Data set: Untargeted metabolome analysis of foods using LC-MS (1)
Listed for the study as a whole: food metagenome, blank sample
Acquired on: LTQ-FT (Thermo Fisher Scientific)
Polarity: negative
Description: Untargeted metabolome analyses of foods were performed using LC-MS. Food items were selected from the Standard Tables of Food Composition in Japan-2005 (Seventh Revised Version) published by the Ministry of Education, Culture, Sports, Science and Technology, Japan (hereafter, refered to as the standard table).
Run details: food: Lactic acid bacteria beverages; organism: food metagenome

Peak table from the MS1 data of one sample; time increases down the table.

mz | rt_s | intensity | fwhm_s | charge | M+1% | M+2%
789.131 | 2618 | 4.6e3 | 23 | - | - | -
546.303 | 2618 | 4.1e3 | 18 | 1 | 36 | -
424.922 | 2618 | 4.0e3 | 23 | - | - | -
1380.948 | 2618 | 3.8e3 | 23 | - | - | -
394.571 | 2618 | 3.5e3 | 38 | - | - | -
225.062 | 2620 | 1.2e4 | 72 | 1 | 9 | -
552.391 | 2620 | 3.9e3 | 29 | - | - | -
838.429 | 2623 | 1.4e4 | 13 | 2 | 90 | -
976.580 | 2626 | 3.7e3 | 26 | 1 | 54 | -
1076.473 | 2626 | 3.5e3 | 21 | 1 | 68 | -
977.580 | 2626 | 3.5e3 | 18 | - | - | -
1005.485 | 2628 | 1.3e4 | 13 | 2 | 89 | -
1204.553 | 2631 | 6.5e3 | 36 | - | - | -
1233.597 | 2631 | 4.8e3 | 21 | 1 | 58 | -
613.790 | 2631 | 4.5e3 | 11 | - | - | -
1206.057 | 2631 | 4.5e3 | 36 | - | - | -
1191.585 | 2634 | 6.8e3 | 12 | 1 | 57 | 33
690.501 | 2634 | 5.7e3 | 10 | - | - | -
613.780 | 2634 | 5.6e3 | 15 | - | - | -
789.141 | 2634 | 4.3e3 | 12 | - | - | -
1207.488 | 2634 | 4.2e3 | 15 | - | - | -
915.459 | 2634 | 4.1e3 | 27 | 1 | 62 | -
552.404 | 2634 | 3.7e3 | 12 | - | - | -
1007.484 | 2636 | 1.4e4 | 13 | 1 | 48 | 17
1143.538 | 2636 | 1.2e4 | 15 | 1 | 71 | 45
1153.567 | 2636 | 6.5e3 | 10 | 1 | 77 | -
1170.559 | 2636 | 5.9e3 | 13 | 1 | 49 | -
816.346 | 2636 | 5.2e3 | 12 | 2 | 76 | -
1197.596 | 2636 | 4.5e3 | 15 | 1 | 75 | -
1339.567 | 2636 | 4.5e3 | 38 | 1 | 60 | 34
552.374 | 2636 | 3.8e3 | 27 | - | - | -
179.056 | 2638 | 9.8e3 | 13 | 1 | 11 | -
1188.537 | 2638 | 6.4e3 | 16 | 2 | 82 | -
886.504 | 2641 | 7.5e3 | 13 | 1 | 46 | -
1205.555 | 2644 | 8.2e3 | 42 | 1 | 48 | -
593.151 | 2644 | 4.3e3 | 14 | - | - | -
613.756 | 2647 | 4.4e3 | 44 | - | - | -
1245.649 | 2650 | 9.0e3 | 15 | 1 | 65 | 21
789.104 | 2650 | 4.6e3 | 44 | - | - | -
690.473 | 2650 | 4.5e3 | 46 | - | - | -
1316.102 | 2653 | 1.3e4 | 20 | 2 | 141 | -
622.320 | 2653 | 1.1e4 | 15 | 2 | 53 | -
1349.661 | 2656 | 2.1e4 | 14 | 1 | 79 | 36
1088.557 | 2656 | 2.0e4 | 15 | 1 | 48 | 17
1031.525 | 2656 | 6.0e3 | 83 | - | - | -
202.108 | 2656 | 3.7e3 | 9 | - | - | -
1225.545 | 2659 | 2.7e4 | 11 | 2 | 133 | -
846.915 | 2659 | 3.9e3 | 43 | 2 | 108 | -
202.108 | 2664 | 8.9e3 | 24 | - | - | -
1050.612 | 2664 | 7.1e3 | 15 | 1 | 61 | 20
869.917 | 2664 | 5.7e3 | 35 | 2 | 78 | -
382.172 | 2664 | 5.1e3 | 18 | 1 | 15 | -
1096.617 | 2666 | 1.4e4 | 15 | 1 | 57 | 16
1107.009 | 2666 | 1.4e4 | 15 | 2 | 131 | -
918.458 | 2666 | 6.7e3 | 17 | 1 | 44 | -
858.313 | 2669 | 1.8e4 | 9 | 1 | 55 | 7
666.208 | 2669 | 9.5e3 | 18 | - | - | -
814.362 | 2669 | 7.9e3 | 15 | 1 | 34 | -
804.369 | 2669 | 6.9e3 | 20 | - | - | -
948.346 | 2669 | 3.8e3 | 9 | - | - | -
225.062 | 2671 | 1.1e4 | 20 | - | - | -
341.109 | 2671 | 1.0e4 | 92 | - | - | -
1371.689 | 2671 | 6.0e3 | 13 | 1 | 83 | -
613.774 | 2671 | 4.9e3 | 43 | - | - | -
1163.582 | 2671 | 4.6e3 | 34 | - | - | -
789.133 | 2671 | 3.6e3 | 18 | - | - | -
992.410 | 2673 | 4.6e3 | 18 | 1 | 58 | -
187.007 | 2673 | 4.4e3 | 13 | - | - | -
515.204 | 2673 | 3.9e3 | 15 | 1 | 27 | -
1133.575 | 2676 | 2.2e4 | 11 | 1 | 57 | 24
690.506 | 2676 | 6.2e3 | 49 | - | - | -
613.785 | 2676 | 6.0e3 | 30 | - | - | -
789.145 | 2676 | 4.5e3 | 37 | - | - | -
588.265 | 2676 | 4.1e3 | 16 | - | - | -
754.298 | 2679 | 2.0e4 | 13 | 1 | 33 | 9
613.798 | 2679 | 4.5e3 | 24 | - | - | -
652.335 | 2679 | 3.8e3 | 17 | - | - | -
789.159 | 2679 | 3.5e3 | 25 | - | - | -
986.470 | 2681 | 4.5e3 | 11 | - | - | -
552.406 | 2681 | 4.1e3 | 28 | - | - | -
1293.722 | 2684 | 2.8e4 | 31 | 1 | 70 | 26
1343.097 | 2684 | 6.0e3 | 11 | - | - | -
1343.599 | 2684 | 4.0e3 | 14 | - | - | -
1161.575 | 2687 | 2.6e4 | 14 | 1 | 61 | -
187.007 | 2687 | 7.6e3 | 34 | 1 | 10 | -
1364.690 | 2687 | 4.4e3 | 11 | 1 | 59 | -
1008.487 | 2687 | 3.9e3 | 17 | 1 | 29 | -
543.293 | 2690 | 2.6e4 | 14 | 1 | 28 | -
819.424 | 2690 | 1.7e4 | 17 | 1 | 54 | 11
187.007 | 2690 | 7.4e3 | 23 | 1 | 10 | -
887.464 | 2693 | 9.4e3 | 14 | 2 | 90 | -
1144.518 | 2696 | 1.6e4 | 14 | 2 | 121 | -
1194.580 | 2699 | 6.6e3 | 17 | 1 | 59 | 24
1078.578 | 2699 | 5.2e3 | 15 | 1 | 53 | -
860.419 | 2702 | 1.3e4 | 15 | 1 | 41 | 14
951.494 | 2702 | 6.6e3 | 15 | 1 | 47 | -
1217.637 | 2707 | 2.5e4 | 22 | 1 | 65 | 23
1211.567 | 2707 | 3.5e3 | 10 | 1 | 57 | -
1470.158 | 2709 | 6.7e3 | 28 | 2 | 178 | -
690.520 | 2709 | 4.8e3 | 22 | - | - | -
